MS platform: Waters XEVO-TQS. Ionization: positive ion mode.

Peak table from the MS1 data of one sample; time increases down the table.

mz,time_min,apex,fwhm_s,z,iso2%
364.980,19.63,3.4e6,5,-,-
56.001,19.63,3.4e6,23,-,-
292.689,19.63,3.4e6,9,-,-
135.543,19.63,3.3e6,23,-,-
162.952,19.63,3.3e6,9,-,-
215.207,19.65,4.8e6,11,-,-
352.815,19.65,4.0e6,7,-,-
148.607,19.65,3.8e6,12,-,-
175.184,19.65,3.7e6,7,-,-
383.037,19.65,3.5e6,10,-,-
378.875,19.67,4.9e6,12,-,-
175.632,19.67,3.7e6,14,-,-
243.255,19.67,3.6e6,10,-,-
192.986,19.67,3.4e6,13,-,-
148.991,19.67,3.3e6,7,-,-
285.197,19.68,4.4e6,18,-,-
327.138,19.68,3.8e6,8,-,-
396.803,19.68,3.5e6,11,-,-
311.002,19.68,3.4e6,16,-,-
205.153,19.70,3.7e6,11,-,-
56.193,19.70,3.3e6,6,-,-
59.972,19.72,4.3e6,17,-,-
205.089,19.72,4.2e6,26,-,-
242.743,19.72,4.2e6,26,-,-
136.375,19.72,4.1e6,10,-,-
155.267,19.72,3.6e6,7,-,-
251.067,19.72,3.3e6,14,-,-
260.800,19.72,3.3e6,13,-,-
396.867,19.72,3.2e6,11,-,-
311.066,19.73,4.7e6,12,-,-
260.864,19.73,3.8e6,10,-,-
193.178,19.73,3.5e6,6,-,-
95.132,19.73,3.4e6,12,-,-
58.178,19.73,3.3e6,10,-,-
83.284,19.73,3.2e6,19,-,-
215.143,19.75,4.4e6,5,-,-
182.612,19.75,4.4e6,13,-,-
232.945,19.75,3.6e6,10,-,-
283.020,19.75,3.5e6,6,-,-
216.872,19.77,4.9e6,15,-,-
174.095,19.77,3.5e6,6,-,-
261.056,19.77,3.4e6,8,-,-
138.873,19.77,3.3e6,15,-,-
325.217,19.78,4.5e6,10,-,-
215.079,19.78,3.3e6,13,-,-
287.054,19.80,4.0e6,9,-,-
175.952,19.80,4.0e6,15,-,-
139.001,19.82,4.4e6,16,-,-
100.192,19.82,3.9e6,9,-,-
111.079,19.82,3.3e6,7,-,-
311.130,19.83,5.1e6,8,-,-
235.186,19.83,4.1e6,22,-,-
294.738,19.83,3.6e6,12,-,-
379.067,19.88,4.2e6,9,-,-
174.799,19.88,3.4e6,11,-,-
327.202,19.88,3.2e6,8,-,-
303.190,19.90,3.4e6,9,-,-
407.175,19.92,3.4e6,6,-,-
